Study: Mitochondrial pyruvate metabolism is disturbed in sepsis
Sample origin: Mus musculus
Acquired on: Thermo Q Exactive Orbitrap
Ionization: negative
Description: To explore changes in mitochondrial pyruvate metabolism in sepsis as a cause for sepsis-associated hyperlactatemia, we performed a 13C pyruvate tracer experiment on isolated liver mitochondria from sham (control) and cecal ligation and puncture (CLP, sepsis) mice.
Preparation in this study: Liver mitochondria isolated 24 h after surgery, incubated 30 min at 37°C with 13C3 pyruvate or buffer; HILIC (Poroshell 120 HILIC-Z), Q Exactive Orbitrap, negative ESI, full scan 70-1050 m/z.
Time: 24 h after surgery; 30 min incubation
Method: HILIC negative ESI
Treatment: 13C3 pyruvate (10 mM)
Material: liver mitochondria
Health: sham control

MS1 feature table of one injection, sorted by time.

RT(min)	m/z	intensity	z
31.69	378.335	5.2e6	1
31.69	283.237	6.2e5	-
31.70	626.345	1.5e6	-
31.71	440.364	1.1e6	-
31.72	461.289	6.3e5	-
31.73	437.289	6.4e5	-
31.74	455.384	6.5e6	1
31.74	578.346	3.3e6	-
31.74	414.332	7.8e5	-
31.75	330.250	4.3e6	-
31.76	459.379	9.8e5	-
31.76	257.238	8.5e5	-
31.76	481.400	8.4e5	-
31.77	413.289	2.9e6	1
31.77	579.349	1.0e6	-
31.79	257.238	3.4e6	-
31.79	695.310	2.8e6	1
31.79	331.253	4.9e5	-
31.83	393.346	1.9e6	-
31.83	431.340	7.4e5	-
31.84	256.228	1.2e6	-
31.84	256.225	5.1e5	-
31.85	634.577	2.5e6	1
31.85	651.603	1.1e6	-
31.85	394.350	5.3e5	-
31.85	892.529	5.1e5	-
31.85	354.262	5.1e5	-
31.85	435.334	4.8e5	-
31.86	355.294	3.6e6	1
31.86	311.294	1.9e6	-
31.86	389.244	9.7e5	-
31.86	213.074	6.7e5	-
31.87	609.509	8.5e5	1
31.87	147.030	5.5e5	-
31.87	417.283	5.1e5	-
31.88	561.488	3.8e6	1
31.88	315.252	3.6e6	1
31.88	301.236	2.3e6	-
31.88	365.234	2.1e6	-
31.88	414.357	1.6e6	-
31.88	351.218	1.2e6	-
31.88	611.536	1.0e6	-
31.88	774.524	8.4e5	-
31.88	891.526	8.0e5	-
31.88	533.454	7.4e5	-
31.88	651.538	5.7e5	-
31.88	585.488	5.5e5	-
31.88	561.304	4.9e5	-
31.88	583.541	4.8e5	-
31.89	601.522	3.5e6	1
31.89	701.592	2.1e6	1
31.89	760.490	1.2e6	-
31.89	637.522	1.2e6	1
31.89	433.319	1.0e6	-
31.89	653.582	9.4e5	1
31.89	269.247	8.8e5	-
31.89	445.319	8.4e5	-
31.89	288.229	7.8e5	-
31.89	774.562	7.8e5	1
31.89	85.727	7.7e5	-
31.89	311.167	5.4e5	-
31.89	779.569	5.2e5	-
31.89	355.156	5.2e5	-
31.89	255.787	5.2e5	-
31.89	504.392	4.9e5	-
31.90	795.515	6.8e6	1
31.90	381.257	1.7e6	-
31.90	291.208	1.1e6	-
31.90	673.393	1.0e6	-
31.90	132.942	9.4e5	-
31.90	383.254	5.9e5	-
31.91	212.069	5.6e5	-
31.92	587.507	9.2e6	1
31.92	255.242	2.2e6	-
31.92	337.234	2.2e6	-
31.92	857.514	1.0e6	-
31.92	258.239	8.4e5	-
31.92	413.373	4.7e5	-
31.93	116.921	6.1e6	-
31.93	256.243	8.8e5	-
31.93	215.073	4.8e5	-
31.94	559.307	1.1e6	-
31.94	255.247	9.1e5	-
31.94	530.372	5.9e5	-
31.94	719.463	5.6e5	-
31.95	736.490	1.4e6	-
31.95	255.215	9.6e5	-
31.95	255.249	8.5e5	-
31.96	881.513	9.5e5	-
31.96	339.324	5.2e5	-
31.96	302.240	4.6e5	-
31.97	481.329	1.7e6	-
31.97	256.229	1.7e6	-
31.97	99.009	8.0e5	-
31.98	369.239	1.6e6	-
31.98	341.223	9.4e5	-
31.98	778.594	7.6e5	-
31.98	483.326	7.3e5	-
31.98	737.493	6.5e5	-
31.98	659.546	5.3e5	-
31.99	255.239	4.5e6	1
31.99	869.529	1.2e6	-
31.99	455.420	1.2e6	1
31.99	440.348	5.3e5	-
31.99	415.360	5.1e5	-
32.00	327.288	1.1e6	-
32.00	858.517	6.2e5	-
32.00	601.410	5.3e5	-
32.00	366.238	4.6e5	-
32.01	255.244	1.5e6	-
32.01	255.340	7.7e5	-
32.02	425.336	1.6e6	-
32.02	463.287	8.1e5	1
32.02	486.390	7.4e5	1
32.02	393.293	5.9e5	-
32.02	254.679	4.7e5	-
32.03	393.283	8.5e5	-
32.03	870.533	6.3e5	-
32.03	293.247	6.2e5	-
32.03	761.493	5.9e5	-
32.03	214.081	5.4e5	-
32.05	426.340	4.7e5	-
32.06	439.316	1.7e6	1
32.06	568.505	6.0e5	-
32.06	328.283	4.7e5	-
32.07	257.239	5.8e6	-
32.08	326.268	1.4e6	1
32.09	381.346	1.0e6	-
32.11	481.400	1.1e6	-
32.11	473.358	7.2e5	1
32.12	441.368	1.1e6	1
32.13	558.401	5.5e5	-
32.14	212.070	5.8e5	-
32.15	764.548	2.1e6	-
32.15	417.323	6.6e5	-
32.15	653.514	6.3e5	-
32.16	537.488	4.0e6	1
32.17	331.265	4.1e6	-
32.18	337.320	3.7e6	1
32.18	728.611	5.1e5	-
32.18	482.333	4.9e5	-
32.19	327.252	9.9e5	-
32.19	765.551	9.8e5	-
32.19	574.414	6.0e5	-
32.19	804.609	5.9e5	-
32.19	500.333	4.7e5	-
32.20	563.504	8.8e6	1
32.20	613.522	3.7e6	1
32.20	317.223	1.7e6	1
32.20	627.538	1.5e6	1
32.20	355.262	9.6e5	-
32.20	397.342	5.3e5	-
32.20	338.312	5.0e5	-
32.21	822.534	1.8e6	-
32.21	391.250	1.1e6	1
32.21	845.530	1.0e6	-
32.21	282.242	6.0e5	-
32.22	499.329	1.5e6	-
32.22	281.259	6.1e5	-
32.22	377.234	5.3e5	-
32.23	363.249	1.3e6	-
32.23	70.314	7.2e5	-
32.23	112.001	6.2e5	-
32.23	319.220	5.7e5	-
32.23	341.267	5.2e5	-
32.23	440.373	6.4e5	-
32.23	532.385	5.3e5	-
32.23	524.378	4.9e5	-
32.23	539.369	4.8e5	-
32.24	846.533	5.6e5	-
32.25	281.240	3.5e6	-
32.26	283.262	2.8e6	1
32.26	110.976	1.6e6	-
32.26	281.257	1.3e6	1
32.26	284.257	6.6e5	-
32.27	523.374	1.6e6	-
32.27	671.464	1.2e6	1
32.28	747.516	4.0e6	1
32.28	453.280	1.1e6	-
32.28	727.608	9.6e5	-
32.28	584.355	4.7e5	-
32.31	452.277	4.7e6	-
32.31	821.531	3.2e6	-
32.31	823.537	5.0e5	-
32.31	790.563	4.9e5	-
32.32	583.352	1.4e6	-
32.32	583.380	8.4e5	-
32.32	576.430	6.7e5	-
32.35	331.262	5.1e6	-
32.36	453.368	9.5e5	-
32.36	602.481	5.9e5	-
32.38	337.309	1.7e6	-
32.38	332.265	1.5e6	-
32.38	568.505	7.7e5	1
32.41	909.545	6.1e5	-
32.42	365.340	1.1e6	1
32.43	406.306	2.4e6	-
32.43	427.353	5.4e5	-
32.45	401.337	8.4e5	1
32.45	417.331	7.5e5	1
32.46	441.336	4.8e5	-
32.47	255.232	1.2e7	-
32.48	297.278	6.1e5	-
32.49	708.486	4.7e5	1
32.50	582.377	2.7e6	-
32.50	605.405	9.8e5	1
32.50	443.384	6.7e5	1
32.51	269.247	1.2e7	-
32.51	405.302	1.1e7	-
32.51	469.436	7.2e5	-
32.54	269.247	1.2e7	1
32.55	325.320	6.4e5	1
32.56	536.442	4.8e5	-
32.57	457.399	8.4e6	1
32.57	433.355	5.9e5	-
32.58	307.262	1.5e7	-
32.58	299.269	7.8e5	-
32.59	98.061	5.5e5	-
32.60	389.288	6.5e5	-
32.61	455.420	1.3e6	1
32.62	308.266	3.9e6	-
32.62	329.197	6.0e5	-
32.62	479.296	4.7e5	-
32.63	123.012	1.3e6	-
32.63	339.299	8.7e5	-
32.64	399.321	7.4e5	-
32.65	415.305	1.4e6	1
32.65	469.400	1.2e6	1
32.65	534.463	8.3e5	-
32.67	353.315	3.9e6	1
32.67	588.430	1.6e6	1
32.67	478.293	1.6e6	-
32.70	323.305	8.1e5	-
32.70	798.534	6.2e5	-
32.72	590.445	3.8e6	1
32.72	341.315	6.5e5	-
32.73	487.374	1.0e6	-
32.73	432.383	7.9e5	-
32.73	540.364	4.9e5	-
32.74	539.369	4.9e5	-
32.78	505.374	6.5e6	-
32.78	454.352	5.1e5	-
32.79	797.531	1.3e6	-
32.80	394.331	7.7e5	-
32.81	858.518	3.4e6	1
32.82	697.437	1.0e6	-
32.83	463.326	1.5e6	1
32.84	857.514	7.0e6	-
32.84	506.378	1.9e6	-
32.84	98.397	1.1e6	-
32.84	98.396	7.4e5	-
32.86	513.346	1.6e6	-
32.86	515.343	5.3e5	1
32.88	609.321	5.9e5	-
32.89	455.384	6.6e6	1
32.89	537.390	4.0e6	1
32.89	553.385	1.5e6	1
32.89	431.339	1.2e6	1
32.89	357.277	8.8e5	-
32.89	861.546	7.3e5	-
32.90	395.362	4.8e6	1
32.90	335.268	1.0e6	1
32.90	279.243	9.6e5	-
32.90	514.349	4.9e5	-
32.91	295.262	1.5e6	1
32.92	833.515	4.6e6	-
32.92	98.509	4.6e5	-
32.93	87.045	1.6e7	-
32.93	887.551	4.9e6	1
32.93	438.357	3.2e6	1
32.94	378.336	9.1e5	-
32.95	75.009	1.4e6	-
32.96	212.070	6.6e5	-
32.97	346.284	9.2e5	-
33.00	116.928	6.1e6	-
33.00	560.435	2.9e6	1
33.03	457.363	6.9e5	1
33.05	469.364	7.4e5	-
33.06	602.445	4.8e6	1
33.08	424.389	7.9e5	1
33.10	604.461	1.4e7	1
33.11	839.483	2.0e6	1
33.13	283.263	1.0e7	-
33.14	469.436	1.0e6	1
33.18	817.489	6.1e5	-
33.19	284.266	1.1e7	-
33.21	526.458	9.8e5	-
33.22	816.487	1.9e6	-
33.22	808.500	4.7e5	-
33.24	806.494	3.3e6	-
33.24	492.405	7.3e5	1
33.26	815.483	3.9e6	-
33.27	807.498	1.7e6	-
33.27	200.858	5.2e5	-
33.28	134.894	1.0e6	-
33.31	283.254	3.4e6	1
33.31	767.484	1.6e6	1
33.31	283.252	1.3e6	-
33.31	629.553	9.0e5	1
33.31	365.265	7.6e5	-
33.31	283.248	5.9e5	-
33.32	116.928	6.4e6	-
33.32	791.484	3.7e6	1
33.32	329.267	1.6e6	-
33.32	697.480	6.0e5	-
33.32	508.349	5.2e5	-
33.32	283.281	4.7e5	-
33.33	567.535	8.2e6	1
33.33	883.529	8.1e6	1
33.33	773.531	4.7e6	-
33.33	834.523	3.8e6	1
33.33	782.495	2.6e6	-
33.33	615.538	1.7e6	1
33.33	778.594	8.1e5	-
33.33	442.388	7.5e5	-
33.33	363.324	5.6e5	1
33.34	283.271	2.3e6	-
33.34	319.239	1.4e6	1
33.35	576.446	7.7e5	1
33.36	393.265	9.4e5	1
33.36	70.817	7.9e5	-
33.36	775.537	6.3e5	-
33.36	787.508	5.8e5	-
33.37	284.258	6.2e5	-
33.37	729.623	5.5e5	1
33.39	285.269	7.7e6	1
33.39	859.530	3.5e6	1
33.39	616.461	3.3e6	-
33.40	774.534	2.1e6	-
33.40	343.283	9.4e5	-
33.40	321.236	4.9e5	-
33.41	316.260	5.2e5	-
33.42	214.070	3.6e6	-
33.42	746.504	8.9e5	1
33.43	812.532	9.3e5	-
33.45	618.476	1.1e7	1
33.45	745.500	1.9e6	-
33.45	783.498	1.3e6	1
33.45	786.505	1.1e6	-
33.45	743.484	1.1e6	1
33.47	617.464	1.3e6	-
33.48	210.059	4.8e5	-
33.50	810.526	7.1e6	1
33.51	429.368	1.5e6	-
33.52	283.272	1.7e6	-
33.54	212.080	4.7e5	-
33.55	698.439	5.1e5	-
33.56	738.523	1.0e6	-
33.56	346.284	8.7e5	-
33.58	96.170	1.5e6	-
33.58	568.505	4.7e5	1
33.59	736.517	9.0e6	1
33.59	529.477	7.2e5	-
33.59	832.510	4.6e5	-
33.60	345.280	4.4e6	-
33.61	332.269	7.0e5	-
33.62	509.432	5.5e5	-
33.63	965.421	4.8e5	-
33.64	96.170	1.7e6	-
33.64	96.169	1.0e6	-
33.64	96.281	7.6e5	-
33.65	554.346	7.3e6	1
33.67	823.546	6.6e5	-
33.67	212.080	4.7e5	-
33.69	96.170	1.3e6	-
33.71	570.521	4.7e5	-
33.72	309.278	8.7e6	1
33.75	841.499	4.9e6	1
33.75	90.836	1.9e6	-
33.75	90.836	1.2e6	-
33.75	564.474	5.7e5	-
33.76	90.948	7.9e5	-
33.78	820.508	1.4e6	1
33.79	427.320	7.0e5	1
33.81	346.284	8.4e5	-
33.82	492.405	7.8e5	-
33.82	808.511	5.5e5	-
33.84	718.313	6.4e5	-
33.84	452.384	5.9e5	1
33.85	793.499	3.3e6	1
33.85	712.490	1.2e6	-
33.85	212.069	6.1e5	-
33.91	116.928	4.5e6	-
33.91	445.352	1.4e6	-
33.93	578.490	9.5e5	-
33.94	769.500	7.3e6	1
33.94	762.532	1.5e6	1
33.96	130.944	1.2e7	-
34.01	528.474	2.1e6	-
34.01	762.505	9.1e5	-
34.01	738.506	8.8e5	-
34.01	713.494	5.1e5	-
34.03	468.452	5.6e5	1
34.05	116.928	4.5e6	-
34.07	130.944	1.1e7	-
34.08	145.014	5.5e5	-
34.09	580.361	6.8e5	-
34.10	85.029	6.7e5	-
34.12	141.017	9.9e6	-
34.13	147.030	4.9e5	-
